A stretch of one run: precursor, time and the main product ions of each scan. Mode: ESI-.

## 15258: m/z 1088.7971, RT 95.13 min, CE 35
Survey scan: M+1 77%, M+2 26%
1043.6709 (999), 1042.6556 (813), 758.3562 (321), 759.5205 (185), 712.4879 (120), 713.6560 (97), 741.5863 (84), 789.1123 (82), 956.0288 (42)

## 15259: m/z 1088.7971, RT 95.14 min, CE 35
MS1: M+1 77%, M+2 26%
1044.6099 (999), 1043.7081 (289), 760.5709 (251), 759.4567 (102), 989.3617 (86), 758.5895 (74), 714.6124 (62), 790.6548 (59), 713.5339 (47)

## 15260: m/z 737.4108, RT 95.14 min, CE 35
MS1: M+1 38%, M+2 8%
692.3142 (999), 691.6968 (130), 592.2830 (107)

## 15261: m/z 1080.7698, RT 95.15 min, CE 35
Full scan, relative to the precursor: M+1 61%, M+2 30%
750.5558 (999), 749.6812 (480), 748.6197 (281)

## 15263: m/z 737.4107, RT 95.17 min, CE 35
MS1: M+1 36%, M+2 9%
691.3638 (999), 591.1525 (53)

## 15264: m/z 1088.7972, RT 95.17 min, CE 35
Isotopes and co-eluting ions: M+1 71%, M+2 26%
1042.7046 (999), 1043.6757 (818), 758.4495 (317), 759.3932 (146), 712.5928 (132), 741.5900 (87), 713.6163 (59), 789.6665 (57), 835.4934 (48)

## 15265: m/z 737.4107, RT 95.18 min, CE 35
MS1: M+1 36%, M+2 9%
692.4327 (999), 691.6675 (283)

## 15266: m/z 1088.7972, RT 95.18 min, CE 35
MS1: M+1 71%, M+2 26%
1044.5815 (999), 1043.4860 (344), 760.5100 (246), 759.4531 (209), 714.3453 (103), 1072.7010 (86), 758.5410 (72), 1071.9829 (71), 789.8588 (64), 804.3774 (62), 1062.3474 (46), 742.6008 (46), 791.5348 (45), 746.8575 (41)

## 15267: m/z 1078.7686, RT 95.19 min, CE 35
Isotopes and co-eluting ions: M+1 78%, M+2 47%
750.5244 (999), 749.5568 (536), 748.5775 (260)

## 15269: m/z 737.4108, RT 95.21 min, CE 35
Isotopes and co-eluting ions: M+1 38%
691.2513 (999), 591.1893 (180)

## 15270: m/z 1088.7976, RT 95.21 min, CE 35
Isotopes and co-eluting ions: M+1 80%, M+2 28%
1043.6738 (999), 1042.7454 (979), 758.5758 (497), 759.3929 (177), 712.6803 (109), 789.5740 (77), 713.5983 (71), 790.6550 (58), 1042.1038 (46)

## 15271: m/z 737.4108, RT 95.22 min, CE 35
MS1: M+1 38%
692.2793 (999), 691.4942 (131), 592.3596 (91), 591.6778 (53)

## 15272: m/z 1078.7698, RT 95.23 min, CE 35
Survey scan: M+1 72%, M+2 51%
750.4996 (999), 749.5582 (519), 748.5709 (202)

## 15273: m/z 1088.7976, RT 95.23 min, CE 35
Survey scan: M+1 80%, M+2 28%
1044.6986 (999), 760.3975 (296), 1043.8408 (225), 759.5427 (153), 713.6168 (76), 1054.4712 (71), 714.6064 (70), 789.4476 (67), 537.5560 (60), 712.5884 (53), 790.7616 (45), 1085.4664 (45), 746.3337 (44), 742.3196 (42)

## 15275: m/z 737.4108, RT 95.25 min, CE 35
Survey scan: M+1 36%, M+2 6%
691.2677 (999)

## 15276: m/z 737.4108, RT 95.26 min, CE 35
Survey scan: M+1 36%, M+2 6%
692.3653 (999)

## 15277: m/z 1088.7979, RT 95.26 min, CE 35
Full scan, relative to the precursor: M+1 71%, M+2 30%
1043.5168 (999), 759.4921 (340), 789.6230 (216), 490.0541 (129), 741.5641 (116), 758.4713 (73), 835.6169 (59), 916.3737 (58), 834.4872 (54), 645.3578 (51), 532.4749 (50), 540.6746 (48), 1071.7499 (41), 788.8107 (40)

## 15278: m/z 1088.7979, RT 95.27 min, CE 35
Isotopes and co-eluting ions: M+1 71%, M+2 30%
1044.4438 (999), 760.3990 (813), 800.3539 (169), 1050.5204 (164), 759.4598 (138), 1045.2976 (120), 446.4684 (100), 1072.6543 (100), 790.8203 (79), 1072.0536 (60), 762.3026 (47), 463.2231 (46)

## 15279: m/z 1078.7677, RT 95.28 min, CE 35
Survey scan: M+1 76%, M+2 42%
750.5180 (999), 749.5496 (329), 748.4666 (145)

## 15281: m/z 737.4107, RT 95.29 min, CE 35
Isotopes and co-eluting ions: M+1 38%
691.2569 (999)

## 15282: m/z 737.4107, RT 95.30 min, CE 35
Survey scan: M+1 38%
692.2942 (999), 691.4739 (119)

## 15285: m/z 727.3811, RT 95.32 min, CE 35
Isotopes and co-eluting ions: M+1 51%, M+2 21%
711.5224 (999), 680.5798 (836), 690.7527 (377), 709.5894 (370), 670.3984 (369), 527.3994 (361), 673.9847 (342), 695.2993 (338), 683.0621 (311), 611.3577 (306), 649.7481 (278), 461.4734 (274), 249.1119 (255), 691.4578 (224)

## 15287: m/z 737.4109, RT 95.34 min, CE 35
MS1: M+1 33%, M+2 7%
691.2690 (999)

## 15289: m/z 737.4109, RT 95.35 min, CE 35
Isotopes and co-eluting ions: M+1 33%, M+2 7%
692.3734 (999), 691.5153 (99)

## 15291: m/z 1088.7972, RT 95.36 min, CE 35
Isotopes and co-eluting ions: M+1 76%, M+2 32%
1043.7760 (999), 1042.8022 (207), 759.5115 (143), 713.3402 (137), 741.6443 (97), 758.5711 (91), 836.5378 (80)

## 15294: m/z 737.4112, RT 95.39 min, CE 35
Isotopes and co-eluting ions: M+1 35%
691.3496 (999)

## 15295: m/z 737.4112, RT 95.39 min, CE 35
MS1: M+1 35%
692.2789 (999)

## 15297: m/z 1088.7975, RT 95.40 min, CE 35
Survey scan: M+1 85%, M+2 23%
1043.2898 (999), 1043.9204 (946), 789.7600 (263), 788.7512 (240), 713.6543 (239), 759.4889 (233), 758.6710 (177), 835.5365 (110), 727.1936 (85), 491.9469 (72), 551.4540 (63), 712.3269 (59), 1028.8508 (58), 711.4520 (52)

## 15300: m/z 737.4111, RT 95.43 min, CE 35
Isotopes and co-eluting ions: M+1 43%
691.3471 (999)

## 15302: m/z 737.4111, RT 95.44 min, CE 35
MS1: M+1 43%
692.3906 (999)

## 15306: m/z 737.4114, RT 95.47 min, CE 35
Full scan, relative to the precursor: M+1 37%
691.2724 (999)

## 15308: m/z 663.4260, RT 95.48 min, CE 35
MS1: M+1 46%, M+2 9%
617.3404 (999), 559.3740 (550), 541.2476 (349), 483.4266 (223), 523.3860 (207), 599.2119 (155), 445.4474 (54), 595.4754 (51), 501.3997 (50), 645.8857 (44), 465.5679 (41)

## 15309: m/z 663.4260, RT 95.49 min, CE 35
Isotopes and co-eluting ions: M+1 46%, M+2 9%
618.3141 (999), 600.4178 (452), 560.3771 (391), 542.0838 (322), 628.4382 (263), 559.5417 (215), 501.3300 (140), 502.3157 (114), 516.3508 (113), 647.4980 (88), 523.6342 (75), 428.4298 (71), 484.5117 (67), 446.2952 (65)

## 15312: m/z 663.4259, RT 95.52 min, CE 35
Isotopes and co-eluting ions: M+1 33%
617.3206 (999), 559.2405 (419), 599.3600 (309), 541.4094 (298), 483.4803 (145), 523.4080 (129)

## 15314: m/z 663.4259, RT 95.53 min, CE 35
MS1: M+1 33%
618.4067 (999), 560.0274 (751), 600.3793 (536), 617.6527 (335), 484.4115 (299), 542.2927 (263), 541.4379 (210), 502.2576 (185), 524.5278 (171), 582.4979 (139), 646.2907 (130), 628.2525 (120), 446.2889 (105), 620.3090 (89)

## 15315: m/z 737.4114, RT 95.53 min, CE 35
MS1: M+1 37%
691.2745 (999)

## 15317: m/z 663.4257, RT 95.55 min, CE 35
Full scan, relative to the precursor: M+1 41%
617.2496 (999), 559.2276 (669), 541.4815 (500), 599.4593 (262), 483.5123 (156), 501.3524 (143), 523.4060 (125), 598.8483 (90), 645.7008 (53)

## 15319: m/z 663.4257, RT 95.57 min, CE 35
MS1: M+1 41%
618.3146 (999), 560.3390 (673), 502.3167 (321), 542.0372 (279), 484.3355 (244), 542.6412 (207), 600.4818 (194), 559.2371 (141), 617.6856 (129), 626.1313 (85), 461.1393 (80), 501.3251 (69), 524.6784 (66), 388.1501 (50)

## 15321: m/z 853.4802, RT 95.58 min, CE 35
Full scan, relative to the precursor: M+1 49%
807.2010 (999), 816.7680 (249), 807.8236 (217), 757.5630 (133), 729.2325 (123), 569.4619 (109), 769.2173 (109), 809.5136 (71), 623.0519 (70), 624.2454 (65), 557.3528 (65), 551.3427 (64), 836.4309 (61), 707.0135 (56)

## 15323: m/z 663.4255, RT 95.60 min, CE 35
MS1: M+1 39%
617.3134 (999), 559.3365 (950), 541.3964 (463), 599.1993 (345), 483.3703 (240), 501.3771 (219), 523.3727 (193), 445.2404 (120), 616.5871 (94), 581.2800 (65), 427.5090 (57), 644.9600 (55)

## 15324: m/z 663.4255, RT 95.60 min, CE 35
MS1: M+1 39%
560.3824 (999), 618.3583 (856), 542.4642 (379), 559.3365 (276), 617.5541 (227), 524.4050 (218), 649.2556 (164), 600.5954 (145), 484.0738 (139), 541.6165 (101), 599.7875 (98), 647.4637 (82), 502.4659 (79), 648.1806 (77)

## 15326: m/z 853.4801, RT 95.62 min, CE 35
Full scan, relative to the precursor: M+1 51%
807.0317 (999), 807.7363 (703), 723.6112 (627), 526.7754 (501), 809.8383 (367), 810.5898 (252), 575.3442 (243), 834.8430 (206), 455.4474 (194), 836.4587 (192), 586.1219 (190), 821.5465 (190), 523.4535 (168), 792.4927 (145)

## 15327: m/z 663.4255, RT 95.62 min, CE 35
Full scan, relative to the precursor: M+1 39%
619.2100 (999), 601.1804 (427), 647.4432 (393), 543.4955 (300), 560.7819 (215), 603.6031 (185), 542.5753 (183), 561.4982 (182), 559.5145 (158), 648.4161 (154), 485.4349 (144), 621.3362 (129), 445.1134 (124), 627.3201 (100)

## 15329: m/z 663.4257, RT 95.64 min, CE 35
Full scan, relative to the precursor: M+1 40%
617.2955 (999), 559.2864 (772), 599.2418 (450), 541.3704 (376), 483.3682 (313), 501.3474 (172), 523.5530 (150), 427.2605 (44), 445.3798 (43), 595.4490 (40)

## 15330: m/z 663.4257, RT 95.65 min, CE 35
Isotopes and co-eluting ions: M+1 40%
560.1887 (999), 618.1492 (748), 600.3259 (417), 542.3023 (285), 618.7873 (229), 484.4949 (182), 524.4915 (174), 616.9733 (134), 502.6945 (120), 628.0356 (89), 646.5732 (78), 582.3660 (78), 649.3394 (68), 478.2413 (50)

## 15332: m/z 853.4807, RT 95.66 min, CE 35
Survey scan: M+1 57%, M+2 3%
807.4268 (999), 741.1116 (178), 437.2356 (164), 791.0762 (163), 806.1571 (155), 551.2950 (150), 835.5232 (145), 816.8664 (127), 756.6955 (124), 808.6594 (108), 788.9908 (106), 810.4843 (103), 522.4149 (103), 797.0697 (78)

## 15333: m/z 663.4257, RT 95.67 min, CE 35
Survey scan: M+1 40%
619.5228 (999), 561.4444 (730), 647.4228 (413), 600.8737 (400), 618.6541 (300), 543.3702 (284), 621.1932 (262), 649.5127 (211), 601.5574 (205), 650.3194 (162), 577.2183 (156), 484.7936 (139), 525.3997 (137), 637.5347 (121)

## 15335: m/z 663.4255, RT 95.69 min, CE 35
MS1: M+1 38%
617.3018 (999), 559.3679 (528), 541.3622 (369), 599.4421 (248), 483.4636 (206), 523.4922 (136), 501.2713 (85), 595.4341 (41)

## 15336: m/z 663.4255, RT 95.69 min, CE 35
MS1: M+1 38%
617.7021 (999), 560.4371 (852), 618.5417 (699), 542.4730 (518), 600.1913 (249), 524.3531 (223), 559.3493 (220), 541.6718 (219), 484.5837 (149), 502.5243 (145), 501.4822 (116), 626.6218 (99), 599.3448 (94), 446.1082 (69)

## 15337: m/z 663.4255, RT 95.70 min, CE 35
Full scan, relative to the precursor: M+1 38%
619.2679 (999), 561.3765 (507), 621.2266 (196), 601.4883 (155), 618.1682 (148), 647.4747 (126), 428.5246 (104), 543.4856 (103), 419.9750 (101), 649.3088 (99), 648.2059 (93), 629.4107 (85), 560.3157 (67), 485.4711 (59)

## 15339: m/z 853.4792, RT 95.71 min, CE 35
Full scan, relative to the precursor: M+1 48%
807.0869 (999), 808.5322 (485), 809.5920 (316), 810.7291 (291), 835.9396 (282), 371.0435 (261), 838.3041 (192), 834.4839 (167), 563.2659 (140), 496.4688 (136), 707.1303 (125), 307.3497 (113), 556.3508 (108), 817.5675 (106)

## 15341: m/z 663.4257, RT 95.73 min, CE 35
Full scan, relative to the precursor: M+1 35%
617.3420 (999), 559.4042 (579), 541.3106 (337), 599.3372 (226), 483.4045 (142), 501.3158 (129), 523.5222 (100), 445.4502 (62), 581.3633 (50), 558.7187 (40)

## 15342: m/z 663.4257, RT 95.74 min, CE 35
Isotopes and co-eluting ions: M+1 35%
618.4509 (999), 559.9124 (552), 617.3632 (480), 484.4871 (320), 560.5432 (281), 541.5850 (261), 600.3519 (258), 542.5067 (257), 599.2745 (137), 483.4883 (116), 628.1703 (104), 523.4315 (94), 446.7994 (76), 524.4044 (71)

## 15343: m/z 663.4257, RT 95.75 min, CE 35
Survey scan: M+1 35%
619.3602 (999), 561.6300 (377), 649.2303 (333), 618.5499 (324), 601.2778 (320), 647.3036 (319), 621.2918 (227), 524.9233 (182), 611.2289 (165), 485.4706 (149), 629.4277 (139), 505.5424 (112), 411.0541 (111), 542.6376 (97)

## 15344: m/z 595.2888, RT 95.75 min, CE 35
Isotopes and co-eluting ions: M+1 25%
315.1575 (999), 241.1114 (508), 279.3223 (429), 222.9708 (270), 333.1478 (82), 577.6136 (72), 576.6674 (60), 527.2293 (60), 531.0704 (57), 551.5655 (52)

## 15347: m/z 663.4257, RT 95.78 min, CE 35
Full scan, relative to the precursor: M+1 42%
617.2784 (999), 559.3610 (361), 541.3772 (336), 599.2566 (213), 483.5369 (124), 523.4349 (97)

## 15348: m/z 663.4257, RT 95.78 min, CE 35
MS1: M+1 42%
618.3593 (999), 542.4246 (280), 617.3065 (279), 560.3286 (246), 600.4034 (237), 599.3392 (150), 559.3738 (146), 541.7244 (140), 484.3914 (111), 390.3323 (90), 524.5815 (85), 649.3442 (84), 523.6775 (77), 501.4613 (75)

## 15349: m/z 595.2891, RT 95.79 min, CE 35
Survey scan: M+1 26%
315.1590 (999), 279.2584 (300), 241.0680 (221), 223.0725 (192), 531.1913 (97), 577.5559 (89), 551.2619 (56), 333.1179 (52), 576.9316 (51), 541.1122 (49), 579.6342 (47), 550.4980 (41), 349.2607 (41)

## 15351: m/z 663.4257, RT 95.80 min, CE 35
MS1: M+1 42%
619.3384 (999), 647.2641 (217), 542.9581 (206), 599.0674 (179), 561.1313 (171), 617.2407 (147), 601.4426 (139), 648.3091 (123), 541.9979 (112), 629.7987 (83), 607.3687 (82), 525.6707 (80), 621.2262 (72), 649.2743 (64)

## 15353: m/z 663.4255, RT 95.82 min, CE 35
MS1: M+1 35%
617.3663 (999), 559.3538 (294), 541.3248 (231), 599.2208 (173), 483.4734 (153), 523.4091 (72), 501.2325 (54)

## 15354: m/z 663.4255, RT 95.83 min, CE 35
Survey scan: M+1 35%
618.5206 (999), 617.7646 (385), 542.2290 (369), 560.2795 (211), 600.4623 (139), 616.7742 (97), 620.5681 (86), 599.5170 (69), 483.5381 (58), 648.9470 (57), 626.3653 (52), 484.2925 (50)

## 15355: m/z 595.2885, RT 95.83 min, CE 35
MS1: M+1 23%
315.1823 (999), 241.1003 (795), 223.0403 (406), 333.1271 (300), 577.4244 (184), 531.0450 (90), 549.1085 (87), 557.4517 (81), 578.5170 (73), 433.4149 (71), 576.6771 (69), 259.1826 (58), 551.4583 (45), 579.5931 (43)

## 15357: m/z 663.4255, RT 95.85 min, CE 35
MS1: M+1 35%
619.3347 (999), 561.4180 (372), 647.3457 (256), 618.5319 (252), 543.5612 (235), 411.0224 (220), 629.2497 (215), 621.3170 (180), 649.1700 (170), 602.7877 (168), 541.6511 (154), 601.4811 (132), 279.2963 (125), 649.7822 (88)

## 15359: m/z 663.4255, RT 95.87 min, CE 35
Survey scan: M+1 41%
617.3066 (999), 541.3765 (275), 559.3355 (161), 599.3547 (153), 483.4827 (118), 523.4797 (60), 501.3787 (55), 581.4328 (44)

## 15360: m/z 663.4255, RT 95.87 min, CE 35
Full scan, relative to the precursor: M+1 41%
618.3228 (999), 542.4955 (257), 617.4114 (211), 524.3719 (171), 560.2717 (158), 628.3322 (141), 484.4774 (131), 600.2865 (130), 541.7888 (92), 502.3671 (85), 649.2560 (77), 646.4499 (53), 410.3525 (51), 596.4131 (42)

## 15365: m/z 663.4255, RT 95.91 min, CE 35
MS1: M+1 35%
617.4716 (999), 541.3766 (246), 616.8614 (181), 599.2636 (174), 483.4387 (131), 559.2311 (122), 523.4909 (81), 501.3320 (42)

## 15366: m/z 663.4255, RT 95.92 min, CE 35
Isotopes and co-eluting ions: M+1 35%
618.4576 (999), 542.4468 (278), 560.2142 (186), 484.5438 (170), 524.4608 (160), 600.2546 (152), 617.7492 (150), 628.4034 (94), 541.3409 (88), 448.2033 (71), 410.9020 (65), 647.3229 (61), 483.8864 (40)

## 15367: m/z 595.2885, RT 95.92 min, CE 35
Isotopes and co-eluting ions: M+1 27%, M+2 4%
315.0848 (999), 279.2537 (546), 241.0749 (538), 223.0353 (296), 530.9605 (117), 577.7076 (93), 333.1522 (71), 503.3818 (56), 514.6171 (52), 558.4406 (44), 453.3526 (41)

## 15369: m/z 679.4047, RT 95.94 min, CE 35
277.2251 (999), 635.2038 (480), 401.3682 (359), 615.2950 (329), 513.2008 (241), 633.2379 (190), 419.2770 (142), 557.2667 (132), 660.6392 (82), 595.5677 (74), 539.4808 (44), 661.5904 (44), 451.3486 (42)

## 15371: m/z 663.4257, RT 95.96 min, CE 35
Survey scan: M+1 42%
617.3294 (999), 541.3167 (227), 483.4688 (114), 599.3277 (87), 559.3555 (81), 523.4309 (68)

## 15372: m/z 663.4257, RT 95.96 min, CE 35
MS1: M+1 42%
618.3539 (999), 542.2359 (386), 599.8224 (107), 600.4389 (88), 560.4827 (59), 501.5828 (49), 541.2843 (49), 278.9475 (47), 649.4490 (44), 536.3754 (42)

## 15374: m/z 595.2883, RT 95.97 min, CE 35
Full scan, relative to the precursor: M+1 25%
315.2077 (999), 240.9995 (684), 222.9373 (353), 578.3664 (107), 333.1772 (102), 551.0970 (101), 541.2897 (78), 433.4080 (77), 527.2501 (74), 259.2235 (70), 549.5690 (66), 577.5378 (51), 317.1394 (45)

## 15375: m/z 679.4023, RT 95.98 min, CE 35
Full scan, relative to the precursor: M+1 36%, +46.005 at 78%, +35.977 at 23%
277.2809 (999), 635.2696 (363), 633.4050 (302), 401.2352 (259), 614.9700 (224), 513.2540 (179), 419.3232 (166), 615.6761 (129), 253.1002 (122), 575.1711 (86), 539.5705 (79), 557.3546 (71), 211.1937 (57), 451.1783 (52)

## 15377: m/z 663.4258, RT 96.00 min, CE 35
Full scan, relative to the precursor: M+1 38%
617.3121 (999), 541.3953 (246), 599.1964 (104), 483.2904 (97), 501.4111 (79), 279.3239 (72), 559.1595 (67), 447.1725 (67), 523.5170 (66)

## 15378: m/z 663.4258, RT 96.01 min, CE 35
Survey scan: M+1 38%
618.4078 (999), 542.4974 (372), 600.0768 (250), 617.6320 (153), 646.2934 (141), 560.3967 (125), 524.5072 (91), 541.4280 (88), 484.4351 (84), 448.0510 (71), 596.5201 (45)

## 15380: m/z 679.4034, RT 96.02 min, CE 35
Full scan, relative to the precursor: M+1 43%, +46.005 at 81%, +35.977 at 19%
277.2452 (999), 635.2596 (291), 401.3405 (265), 513.2620 (242), 419.3018 (204), 615.2818 (167), 633.3183 (91), 539.5590 (89), 575.2429 (82), 557.3713 (54), 253.1459 (51), 660.9465 (41)

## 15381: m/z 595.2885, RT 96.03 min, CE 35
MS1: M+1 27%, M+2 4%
315.1850 (999), 241.0848 (517), 279.3140 (457), 222.9828 (304), 577.3539 (113), 549.4512 (85), 369.2350 (59), 333.1254 (55), 541.3934 (45)

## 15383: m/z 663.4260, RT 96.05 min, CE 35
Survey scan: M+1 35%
617.3477 (999), 541.3555 (341), 599.3331 (134), 483.3379 (84), 279.1336 (77), 523.4824 (46)

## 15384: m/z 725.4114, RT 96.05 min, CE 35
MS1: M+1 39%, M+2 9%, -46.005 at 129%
679.3668 (999), 707.3901 (79), 401.1679 (54)

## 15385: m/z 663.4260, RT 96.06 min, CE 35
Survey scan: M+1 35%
618.5340 (999), 542.2792 (303), 617.9271 (192), 600.4664 (112), 646.7126 (95), 649.3560 (46), 524.3431 (44), 559.9737 (40)

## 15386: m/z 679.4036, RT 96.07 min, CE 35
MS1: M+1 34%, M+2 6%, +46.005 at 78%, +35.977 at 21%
401.2324 (999), 635.2706 (926), 513.1013 (820), 419.1905 (684), 615.1932 (547), 633.3669 (394), 661.7444 (243), 235.0965 (215), 575.4247 (198), 557.1658 (158), 253.1632 (134), 661.0894 (133), 597.3260 (121), 383.4741 (116)

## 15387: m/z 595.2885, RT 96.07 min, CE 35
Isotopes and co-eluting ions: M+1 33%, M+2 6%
315.1598 (999), 241.0245 (382), 223.0728 (295), 279.2029 (277), 333.0990 (88), 577.1368 (87), 549.2758 (73), 578.1540 (67), 551.4752 (53)

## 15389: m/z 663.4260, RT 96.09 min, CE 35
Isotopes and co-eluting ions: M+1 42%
617.4383 (999), 541.3145 (204), 616.7874 (107), 558.9566 (80), 483.3714 (73), 523.4721 (55), 599.4428 (50)

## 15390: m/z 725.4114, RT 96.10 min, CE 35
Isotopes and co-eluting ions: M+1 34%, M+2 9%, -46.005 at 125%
679.2396 (999), 707.0041 (123), 513.1373 (54), 705.4605 (41)

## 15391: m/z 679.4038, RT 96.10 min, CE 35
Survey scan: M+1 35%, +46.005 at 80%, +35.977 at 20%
277.2390 (999), 635.3344 (288), 401.3333 (251), 513.1666 (203), 615.0972 (135), 633.2154 (92), 557.2102 (65), 419.2513 (60), 539.3589 (50)

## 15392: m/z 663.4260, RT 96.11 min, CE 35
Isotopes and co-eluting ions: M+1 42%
618.3366 (999), 542.1545 (313), 647.2535 (200), 649.2431 (143), 560.4695 (125), 502.3584 (110), 524.4880 (109), 255.1871 (101), 600.3069 (84), 447.1831 (79), 279.2449 (63), 448.4848 (61), 484.2613 (54), 628.4969 (50)

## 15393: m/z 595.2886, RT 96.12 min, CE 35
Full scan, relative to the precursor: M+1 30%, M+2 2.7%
315.1653 (999), 241.0708 (801), 223.1035 (372), 531.1088 (184), 549.2823 (146), 550.4686 (113), 577.5849 (109), 333.2676 (78), 541.1387 (77), 578.6114 (68), 259.0604 (50), 579.5284 (45), 255.2476 (43)

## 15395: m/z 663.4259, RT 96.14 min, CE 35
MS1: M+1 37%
617.3611 (999), 541.4240 (268), 595.3597 (109), 645.3954 (87), 599.2917 (80), 501.2708 (66), 483.5657 (64), 279.2968 (63), 627.2984 (58), 559.3157 (41)

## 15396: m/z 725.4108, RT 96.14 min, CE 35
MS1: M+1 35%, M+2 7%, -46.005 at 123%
679.1990 (999), 277.3365 (76), 707.4488 (48)

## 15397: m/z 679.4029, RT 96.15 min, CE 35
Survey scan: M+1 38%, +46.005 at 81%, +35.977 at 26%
277.2997 (999), 513.1899 (312), 635.1909 (258), 401.1931 (225), 633.3569 (160), 419.3378 (136), 615.4429 (117), 557.3443 (98), 253.2000 (85), 451.2872 (45), 235.1367 (43)

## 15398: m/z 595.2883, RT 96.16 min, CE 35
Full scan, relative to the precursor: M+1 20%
315.1293 (999), 240.9957 (571), 223.0333 (364), 279.3264 (301), 531.1783 (100), 333.2330 (71), 551.4017 (64), 549.1769 (62), 329.3011 (57), 577.6616 (45), 258.9680 (42)

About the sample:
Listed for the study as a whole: Petroselinum crispum, blank sample
Acquired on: LTQ-FT (Thermo Fisher Scientific)
Run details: treatment: cultivation shelf grown; cultivar: Paramount; tissue: shoot
Dataset: LC-MS analysis of parsley
Accession: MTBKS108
